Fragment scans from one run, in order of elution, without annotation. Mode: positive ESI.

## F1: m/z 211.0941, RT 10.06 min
211.0922 100; 181.0479 27; 153.0543 20; 84.9593 19; 132.9025 17; 196.9987 14;
104.9640 13; 123.0424 13; 150.9684 12; 80.9476 11; 132.9577 10; 86.9547 10;
123.0798 8; 164.9503 8

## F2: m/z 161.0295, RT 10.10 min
115.0145 100; 129.0303 99; 127.0346 44; 132.9585 24; 96.9377 21; 159.0131 21;
133.0249 21; 146.9742 18; 114.9479 16; 113.0188 16; 147.0415 12; 147.0173 10;
146.9937 10; 119.0160 7

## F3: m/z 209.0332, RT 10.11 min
84.9595 100; 162.9973 29; 102.9701 17; 144.9901 9; 98.9865 6; 177.0084 5;
120.9808 4; 181.0051 4

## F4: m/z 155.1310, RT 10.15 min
113.0189 100; 141.0134 56; 99.0032 11; 127.0345 10; 108.9590 9; 123.0031 9;
106.9435 9; 60.0811 6; 95.0081 6; 90.9035 4

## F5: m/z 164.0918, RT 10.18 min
104.9633 100; 119.0188 54; 117.9457 37; 99.9350 32; 88.9683 31; 132.9581 27;
150.9687 26; 90.9476 23; 72.9370 21; 122.9738 19; 74.9527 17; 101.0082 15;
118.9427 14; 105.9348 13

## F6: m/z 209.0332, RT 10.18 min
84.9596 100; 162.9982 29; 102.9701 15; 144.9903 9; 177.0086 5; 98.9864 5

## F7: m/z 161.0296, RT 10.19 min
115.0145 100; 129.0302 92; 127.0345 44; 132.9583 21; 96.9376 21; 133.0249 20;
146.9738 19; 159.0133 16; 114.9484 14; 113.0186 13; 147.0414 11; 147.0163 11;
146.9937 8; 119.0161 7

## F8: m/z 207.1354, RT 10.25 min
207.1354 100; 98.9594 54; 160.9598 49; 178.9576 39; 84.9595 38; 192.9678 31;
142.9487 25; 146.9673 23; 165.0064 14; 146.9958 13; 164.9769 13; 128.9570 10;
193.0045 9; 99.9603 9

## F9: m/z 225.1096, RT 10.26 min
225.1079 100; 210.9489 12; 132.9019 11; 178.9650 8; 193.1226 8; 132.9585 7;
146.9677 7; 160.9524 6; 84.9597 6; 116.9634 6; 164.9769 4; 221.1073 4;
193.0842 4; 150.9688 4

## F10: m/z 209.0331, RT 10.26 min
84.9596 100; 162.9972 27; 102.9701 16; 144.9895 8; 177.0086 5; 98.9865 4

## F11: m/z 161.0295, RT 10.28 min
115.0145 100; 129.0301 92; 127.0345 40; 132.9584 22; 96.9377 19; 133.0251 19;
146.9707 17; 159.0135 17; 113.0187 14; 114.9478 14; 147.0160 10; 147.0407 10;
146.9933 8; 119.0153 6

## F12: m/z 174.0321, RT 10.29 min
160.0139 100; 161.0101 41; 98.9594 27; 132.0808 12; 159.0145 11; 131.9820 10;
174.0320 9; 117.9660 9; 160.9630 8; 114.9640 8; 145.9980 8; 116.9663 6;
157.9979 6; 130.9818 6

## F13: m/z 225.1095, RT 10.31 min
225.1076 100; 210.9503 25; 178.9651 23; 132.9024 23; 84.9591 20; 193.1221 18;
132.9579 13; 146.9664 11; 160.9537 10; 165.0918 8; 193.0849 7; 123.0814 7;
72.9362 6; 54.0764 5

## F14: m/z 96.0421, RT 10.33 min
96.0443 100; 69.0448 15; 78.9944 7

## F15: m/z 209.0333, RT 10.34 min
84.9596 100; 162.9978 28; 102.9702 15; 144.9904 10; 98.9863 6; 177.0089 4

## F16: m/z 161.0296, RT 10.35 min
115.0145 100; 129.0302 97; 127.0346 45; 132.9584 20; 96.9377 19; 133.0250 18;
146.9736 17; 159.0133 16; 113.0189 15; 114.9484 13; 147.0411 11; 146.9933 9;
147.0166 9; 119.0156 7

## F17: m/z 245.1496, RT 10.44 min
245.1496 100; 183.9117 49; 217.9534 29; 201.9222 26; 199.9428 18; 213.9587 17;
231.9692 15; 203.9382 11; 157.0969 10; 198.9871 9; 231.0508 7; 219.9310 7;
185.9266 5; 84.9598 5

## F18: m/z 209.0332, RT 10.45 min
84.9597 100; 162.9979 26; 102.9702 14; 144.9899 10; 98.9867 6; 177.0090 5

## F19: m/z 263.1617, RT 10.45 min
263.1656 100; 84.9596 27; 249.1016 19; 216.9506 17; 234.9618 16; 231.0916 13;
192.9104 8; 248.9012 8; 174.8992 7; 248.9670 6; 220.9052 4; 102.9701 3;
210.9209 3; 203.0980 3

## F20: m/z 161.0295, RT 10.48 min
115.0145 100; 129.0301 94; 127.0345 42; 132.9582 20; 133.0250 20; 96.9375 20;
146.9711 18; 159.0133 15; 113.0187 15; 114.9484 13; 147.0411 12; 147.0163 10;
119.0162 8; 146.9934 6

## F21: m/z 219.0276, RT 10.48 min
205.0115 100; 190.9943 16; 187.0005 16; 175.0010 15; 219.0296 12; 141.0007 10;
84.9598 5

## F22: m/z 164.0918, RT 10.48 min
104.9632 100; 119.0188 49; 117.9457 38; 99.9350 35; 88.9683 32; 132.9582 28;
90.9476 24; 150.9686 23; 72.9371 21; 122.9737 19; 74.9526 18; 101.0081 15;
118.9424 14; 105.9346 13

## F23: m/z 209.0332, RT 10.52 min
84.9596 100; 162.9979 27; 102.9701 15; 144.9899 9; 177.0108 5; 98.9866 5

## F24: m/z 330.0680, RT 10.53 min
316.0520 100; 84.9596 80; 98.9838 35; 298.0420 25; 288.0542 23; 315.8867 15;
102.9699 9; 330.0666 9; 219.8178 8; 306.0691 6; 174.9928 6; 288.9265 6;
297.8748 6; 270.0457 5

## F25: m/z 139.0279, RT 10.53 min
74.0965 100; 125.0389 53; 88.9524 32; 111.0236 28; 114.0891 21; 84.9595 11;
90.9521 10; 121.0402 8; 96.0790 8; 106.9636 7; 97.0648 5; 120.9619 4

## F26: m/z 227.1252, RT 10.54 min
90.9767 100; 227.1279 57; 84.9595 49; 182.9903 23; 195.0973 22; 203.9377 18;
158.9639 16; 134.9587 14; 213.0015 14; 130.9066 13; 168.9257 11; 186.9359 10;
180.9647 9; 209.1169 8

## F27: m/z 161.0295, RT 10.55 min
115.0146 100; 129.0303 95; 127.0346 45; 132.9586 22; 96.9377 21; 133.0249 19;
146.9711 18; 159.0133 15; 113.0191 15; 114.9484 15; 147.0408 12; 147.0169 9;
146.9933 6; 119.0151 5

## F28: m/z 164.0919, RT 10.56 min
104.9632 100; 119.0188 52; 117.9458 35; 99.9350 34; 88.9683 34; 132.9581 29;
150.9687 24; 90.9476 24; 72.9370 20; 74.9527 18; 101.0082 18; 122.9737 16;
118.9426 15; 105.9347 13

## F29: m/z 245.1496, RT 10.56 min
245.1501 100; 183.9117 49; 217.9538 30; 201.9218 23; 203.0589 15; 213.9584 15;
199.9437 15; 231.9690 14; 203.9379 11; 157.0973 10; 231.0500 9; 219.9316 8;
198.9855 6; 185.9274 6

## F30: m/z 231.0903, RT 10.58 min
203.0582 100; 217.0322 30; 221.0695 29; 185.0471 18; 203.0170 16; 198.9849 13;
199.0228 11; 217.0750 9; 84.9598 8; 187.0208 7; 56.9652 5; 185.0079 5;
167.0393 4; 203.1019 4

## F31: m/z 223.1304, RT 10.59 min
223.1330 100; 163.9769 41; 145.9666 39; 177.9623 31; 84.9598 31; 177.9992 23;
191.1052 21; 163.0290 17; 191.0241 16; 149.9622 13; 105.9348 13; 127.9572 12;
159.9830 11; 162.9971 11

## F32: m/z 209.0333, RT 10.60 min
84.9597 100; 162.9980 29; 102.9702 16; 144.9901 10; 98.9865 5; 177.0091 5

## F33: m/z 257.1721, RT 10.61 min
242.9285 100; 225.1461 72; 257.1730 59; 84.9596 42; 210.9500 36; 193.1194 23;
228.9616 18; 200.9182 17; 216.9123 17; 214.9345 14; 224.9200 12; 234.9241 12;
243.9317 11; 243.1028 11

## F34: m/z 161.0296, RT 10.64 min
115.0144 100; 129.0301 94; 127.0344 43; 132.9584 22; 96.9375 20; 146.9713 19;
133.0249 19; 159.0133 14; 113.0187 14; 114.9482 14; 147.0409 11; 147.0168 10;
119.0186 5; 146.9934 5

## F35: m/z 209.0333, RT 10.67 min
84.9596 100; 162.9984 28; 102.9701 16; 144.9903 8; 177.0087 6; 98.9863 5

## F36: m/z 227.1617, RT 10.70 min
90.9767 100; 227.1631 93; 195.1364 60; 84.9597 53; 203.9379 22; 134.9595 18;
195.0995 15; 213.0000 15; 158.9647 14; 182.9904 14; 186.9363 14; 168.9260 14;
185.9280 13; 130.9061 13

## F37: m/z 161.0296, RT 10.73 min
115.0146 100; 129.0303 94; 127.0346 43; 132.9582 21; 133.0251 20; 96.9377 19;
146.9713 17; 113.0189 14; 159.0135 13; 114.9483 13; 147.0412 13; 147.0167 9;
119.0162 7; 146.9936 5

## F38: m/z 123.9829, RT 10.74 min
111.0234 100; 97.0076 19; 108.9417 11; 83.0600 10; 96.0434 10; 110.9564 9;
93.0128 8; 112.0376 8; 80.0486 7; 109.9664 7

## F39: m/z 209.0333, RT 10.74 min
84.9596 100; 162.9972 29; 102.9702 17; 144.9903 9; 177.0089 5; 98.9865 5;
120.9807 4

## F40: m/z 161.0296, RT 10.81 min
115.0144 100; 129.0302 95; 127.0345 42; 133.0247 20; 132.9583 19; 96.9375 19;
146.9713 16; 113.0188 15; 159.0129 14; 147.0408 13; 114.9482 12; 147.0165 8;
119.0159 7; 146.9936 6

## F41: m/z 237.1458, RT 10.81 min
222.9747 100; 192.9650 72; 208.9608 47; 190.9968 46; 204.9652 38; 179.1065 36;
205.0115 33; 84.9601 29; 206.9804 24; 90.9766 22; 174.9551 22; 190.9525 19;
137.0968 12; 163.0010 11

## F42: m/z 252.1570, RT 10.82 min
252.1589 100; 224.9366 17; 206.9279 17; 84.9594 15; 207.9799 14; 238.9472 13;
98.9843 11; 237.9926 11; 239.0973 9; 208.9780 7; 90.9767 7; 219.9811 6;
188.9204 6; 238.9942 4

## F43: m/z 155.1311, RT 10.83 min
113.0189 100; 141.0135 54; 106.9435 11; 108.9589 10; 99.0033 10; 123.0033 9;
127.0346 9; 60.0810 7; 95.0083 5

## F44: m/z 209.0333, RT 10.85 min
84.9597 100; 162.9962 20; 144.9897 16; 135.0804 10; 102.9701 8; 98.9869 6

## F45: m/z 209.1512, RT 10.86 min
84.9596 100; 162.9953 20; 144.9896 14; 102.9700 8; 135.0797 8; 98.9865 6;
209.1533 5

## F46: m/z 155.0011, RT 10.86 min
113.0188 100; 141.0134 55; 108.9590 10; 99.0033 10; 106.9433 10; 127.0343 9;
123.0030 9; 95.0082 6

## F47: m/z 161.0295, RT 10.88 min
115.0146 100; 129.0303 94; 127.0346 43; 132.9586 20; 96.9377 19; 133.0250 19;
146.9716 15; 113.0189 14; 159.0132 13; 147.0415 12; 114.9486 11; 147.0169 9;
119.0163 6

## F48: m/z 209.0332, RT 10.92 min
84.9596 100; 162.9965 26; 102.9702 13; 144.9898 10; 98.9868 5; 177.0085 4

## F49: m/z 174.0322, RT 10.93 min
160.0140 100; 161.0100 43; 98.9594 28; 132.0809 14; 159.0149 11; 131.9822 10;
174.0314 9; 160.9627 9; 114.9640 8; 117.9661 8; 145.9978 7; 116.9665 7;
157.9976 6; 132.9782 6

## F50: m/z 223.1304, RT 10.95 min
223.1334 100; 163.9778 42; 145.9665 41; 177.9630 35; 84.9597 32; 163.0287 22;
177.9999 21; 191.1034 20; 191.0244 19; 149.9611 16; 105.9350 13; 162.9978 10;
90.9474 10; 149.0241 10

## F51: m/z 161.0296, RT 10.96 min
115.0146 100; 129.0303 98; 127.0346 46; 132.9586 22; 133.0249 21; 96.9376 17;
146.9715 17; 113.0189 16; 147.0411 13; 114.9488 13; 159.0132 12; 147.0159 10;
119.0161 7; 146.9935 5

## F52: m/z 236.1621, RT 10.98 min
236.1637 100; 222.9735 34; 192.9647 22; 190.9971 15; 205.0121 15; 208.9584 15;
90.9768 13; 84.9598 10; 204.9653 9; 190.9516 8; 206.9797 8; 174.9541 6;
208.0582 6; 172.1162 5

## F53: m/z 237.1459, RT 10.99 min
222.9746 100; 192.9641 55; 190.9955 52; 208.9608 35; 205.0114 32; 204.9640 31;
84.9596 29; 90.9766 24; 206.9796 22; 179.1064 18; 174.9535 15; 190.9548 12;
191.0614 12; 223.9768 12

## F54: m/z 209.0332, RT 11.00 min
84.9597 100; 162.9972 25; 102.9703 12; 144.9897 10; 98.9865 5; 177.0090 5

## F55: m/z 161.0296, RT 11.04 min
115.0145 100; 129.0301 98; 127.0345 44; 133.0248 22; 132.9585 19; 146.9716 17;
96.9375 17; 113.0189 16; 147.0411 13; 114.9485 13; 159.0126 12; 147.0159 10;
119.0188 6; 97.0033 4

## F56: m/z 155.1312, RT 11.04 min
113.0188 100; 141.0134 52; 127.0344 11; 99.0033 11; 108.9588 11; 106.9435 10;
60.0810 9; 123.0029 8; 95.0084 6

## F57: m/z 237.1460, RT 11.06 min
237.1492 100; 222.9745 39; 192.9637 27; 190.9952 18; 205.0117 13; 204.9634 13;
208.9604 12; 84.9594 8; 179.1055 7; 90.9762 6; 174.9534 6; 190.9515 6;
223.9723 5; 206.9796 5

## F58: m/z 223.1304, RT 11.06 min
223.1320 100; 163.9771 51; 177.9631 50; 145.9656 50; 84.9598 35; 163.0275 24;
177.9935 24; 191.1060 23; 149.0236 21; 191.0228 21; 149.9611 20; 127.9560 19;
159.9824 16; 162.9925 13

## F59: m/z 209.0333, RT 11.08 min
84.9596 100; 162.9963 26; 102.9701 14; 144.9897 9; 177.0080 5; 98.9865 4

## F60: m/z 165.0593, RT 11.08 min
84.9596 100; 102.9701 16; 120.0199 10; 104.9478 10; 106.9636 9; 134.9963 8;
116.9857 7; 120.9806 6; 121.0162 5

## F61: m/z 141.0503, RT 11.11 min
127.0345 100; 113.0190 95; 96.9626 14; 75.0997 10; 82.9466 9; 95.0083 7;
99.0031 6; 115.0921 5; 130.9821 5; 95.0852 4

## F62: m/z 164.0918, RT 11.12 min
104.9633 100; 119.0189 67; 117.9458 45; 99.9351 39; 88.9683 31; 132.9582 27;
150.9687 25; 90.9476 24; 72.9371 21; 122.9739 21; 101.0083 19; 74.9527 17;
105.9347 14; 118.9426 14

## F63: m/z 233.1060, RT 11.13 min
205.0749 100; 219.0279 40; 223.0852 39; 233.1033 25; 187.0626 18; 205.0112 16;
189.0173 13; 219.0900 10; 201.0180 9; 175.0007 8; 169.0561 5

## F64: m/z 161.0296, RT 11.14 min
115.0145 100; 129.0302 95; 127.0346 45; 133.0248 20; 96.9375 19; 132.9584 18;
146.9714 15; 113.0189 15; 114.9484 12; 147.0414 11; 159.0131 11; 147.0172 8;
119.0158 6

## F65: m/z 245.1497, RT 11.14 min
245.1495 100; 183.9119 32; 217.9538 21; 201.9220 17; 213.9588 12; 157.0970 11;
231.9683 10; 199.9429 10; 203.9370 9; 231.0504 7; 198.9887 7; 219.9321 6;
185.9253 4; 84.9598 3

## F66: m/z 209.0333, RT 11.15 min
84.9597 100; 162.9966 27; 102.9703 15; 144.9899 8; 177.0087 5; 98.9867 4

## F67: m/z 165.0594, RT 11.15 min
84.9597 100; 102.9702 16; 120.0200 11; 104.9479 10; 106.9637 10; 134.9964 8;
116.9858 6; 120.9808 5; 121.0164 5

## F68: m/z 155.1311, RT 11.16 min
113.0188 100; 141.0133 55; 108.9587 12; 106.9433 11; 60.0809 11; 127.0345 11;
99.0031 10; 123.0031 9; 95.0081 6

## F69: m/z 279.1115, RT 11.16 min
232.9277 100; 250.9385 52; 205.0744 36; 84.9596 24; 158.9277 24; 214.9176 17;
204.9331 17; 223.0834 14; 233.0702 14; 186.9224 14; 246.9445 11; 176.9377 11;
149.0237 10; 187.0640 8

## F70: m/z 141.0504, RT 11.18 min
127.0344 100; 113.0189 96; 96.9623 14; 75.0998 10; 95.0080 7; 99.0028 7;
82.9470 6; 123.0558 5; 116.9655 4; 125.0405 4

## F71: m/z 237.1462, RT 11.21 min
237.1494 100; 222.9749 32; 192.9652 20; 190.9980 17; 208.9614 15; 205.0133 12;
84.9599 11; 90.9768 10; 204.9671 10; 190.9535 5; 206.9807 5; 174.9558 5;
163.0034 5; 218.9827 5

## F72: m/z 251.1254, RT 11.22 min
251.1234 100; 206.9798 23; 236.9912 15; 98.9840 8; 188.9690 8; 205.0097 7;
218.9808 7; 219.0569 4; 192.9629 3; 220.9953 2; 84.9594 2; 222.9756 2;
174.9540 2; 207.9799 2

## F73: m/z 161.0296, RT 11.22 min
115.0146 100; 129.0303 99; 127.0346 46; 133.0249 21; 132.9585 18; 96.9376 18;
146.9718 16; 147.0412 15; 113.0189 13; 114.9485 11; 159.0134 10; 147.0162 9;
119.0160 6

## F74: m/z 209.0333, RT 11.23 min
84.9596 100; 162.9969 27; 102.9703 15; 144.9899 9; 177.0076 5; 98.9865 5

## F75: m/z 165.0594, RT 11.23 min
84.9596 100; 102.9702 16; 120.0199 12; 106.9637 11; 104.9481 10; 134.9964 7;
116.9858 7; 121.0164 6; 120.9807 5

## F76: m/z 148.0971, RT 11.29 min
84.9596 100; 102.9701 16; 121.0276 8

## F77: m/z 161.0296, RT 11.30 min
115.0144 100; 129.0301 94; 127.0345 42; 132.9585 19; 133.0246 19; 96.9375 18;
146.9716 16; 113.0187 14; 114.9483 13; 147.0411 12; 159.0132 10; 147.0167 9;
119.0163 7

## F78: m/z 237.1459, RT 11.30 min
222.9744 100; 192.9644 53; 190.9966 48; 208.9622 42; 205.0121 36; 204.9649 34;
90.9765 31; 84.9595 31; 206.9813 18; 190.9513 16; 174.9538 15; 163.0023 14;
179.1066 13; 218.9823 9

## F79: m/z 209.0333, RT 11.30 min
84.9596 100; 162.9972 26; 163.0391 19; 102.9702 15; 144.9903 10; 149.0244 9;
177.0108 5; 98.9867 4; 120.9806 4

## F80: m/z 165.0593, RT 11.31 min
84.9596 100; 102.9702 14; 120.0200 12; 106.9637 11; 104.9482 11; 134.9963 8;
116.9858 7; 121.0165 6; 120.9807 5

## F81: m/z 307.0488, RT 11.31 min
225.0432 100; 269.0333 100; 307.0486 98; 251.0235 56; 84.9597 51; 207.0276 38;
165.0484 36; 232.9296 30; 243.0532 23; 103.0064 16; 250.9368 14; 214.9182 9;
90.9769 8; 239.0586 8

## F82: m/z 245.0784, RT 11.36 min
245.0800 100; 183.9127 31; 217.9548 15; 199.9439 11; 201.9232 10; 157.0975 8;
198.9879 7; 213.9590 7; 231.9694 6; 231.0420 5; 158.9142 4; 185.9266 3

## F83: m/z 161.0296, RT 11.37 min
115.0146 100; 129.0303 98; 127.0346 43; 132.9587 20; 133.0251 19; 96.9377 18;
146.9718 17; 113.0190 15; 147.0410 13; 114.9480 12; 159.0129 10; 147.0165 9;
119.0188 5

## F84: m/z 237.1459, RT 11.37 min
222.9753 100; 192.9644 55; 190.9966 47; 208.9606 46; 90.9770 35; 205.0128 34;
84.9596 29; 204.9655 29; 190.9521 23; 206.9813 22; 179.1074 20; 163.0015 18;
174.9549 18; 223.9745 16

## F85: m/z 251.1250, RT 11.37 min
206.9796 100; 236.9906 70; 205.0095 40; 188.9690 39; 218.9816 33; 98.9842 31;
233.1164 23; 149.0593 22; 205.1216 20; 192.9655 14; 219.0497 13; 207.9822 10;
84.9597 10; 220.9963 10

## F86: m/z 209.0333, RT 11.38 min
84.9596 100; 162.9980 27; 102.9702 16; 144.9900 9; 177.0082 5; 98.9864 5

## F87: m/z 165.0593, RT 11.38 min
84.9596 100; 102.9702 15; 120.0199 13; 106.9637 11; 104.9482 11; 134.9964 7;
116.9857 7; 121.0165 6; 120.9806 5

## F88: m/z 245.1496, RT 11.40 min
245.1512 100; 183.9119 39; 217.9540 22; 201.9225 21; 199.9433 13; 231.9690 12;
213.9595 12; 203.9378 9; 157.0971 9; 198.9860 7; 231.0495 6; 219.9330 6;
185.9279 5; 217.0331 4

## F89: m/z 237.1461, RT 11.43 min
237.1481 100; 222.9743 23; 208.9607 14; 192.9648 13; 190.9970 13; 90.9766 8;
205.0125 7; 204.9657 7; 84.9596 6; 190.9520 6; 206.9814 5; 174.9547 4;
179.1077 4; 163.0020 3

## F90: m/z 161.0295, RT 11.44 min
115.0144 100; 129.0301 96; 127.0344 44; 133.0246 20; 132.9583 19; 96.9374 17;
146.9718 17; 113.0188 16; 147.0407 12; 114.9482 10; 147.0162 9; 159.0129 9;
119.0160 7; 119.9506 4

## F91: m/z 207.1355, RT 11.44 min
207.1358 100; 160.9600 73; 98.9596 70; 178.9564 61; 192.9695 45; 142.9490 44;
84.9598 42; 146.9672 30; 164.9780 25; 146.9964 17; 165.0075 13; 175.0263 13;
177.9566 12; 102.9703 12

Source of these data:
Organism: Mus musculus
Instrument: Q Exactive HF
Study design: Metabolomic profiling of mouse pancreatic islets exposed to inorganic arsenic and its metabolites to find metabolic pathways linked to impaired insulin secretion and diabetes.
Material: pancreatic islets
Project: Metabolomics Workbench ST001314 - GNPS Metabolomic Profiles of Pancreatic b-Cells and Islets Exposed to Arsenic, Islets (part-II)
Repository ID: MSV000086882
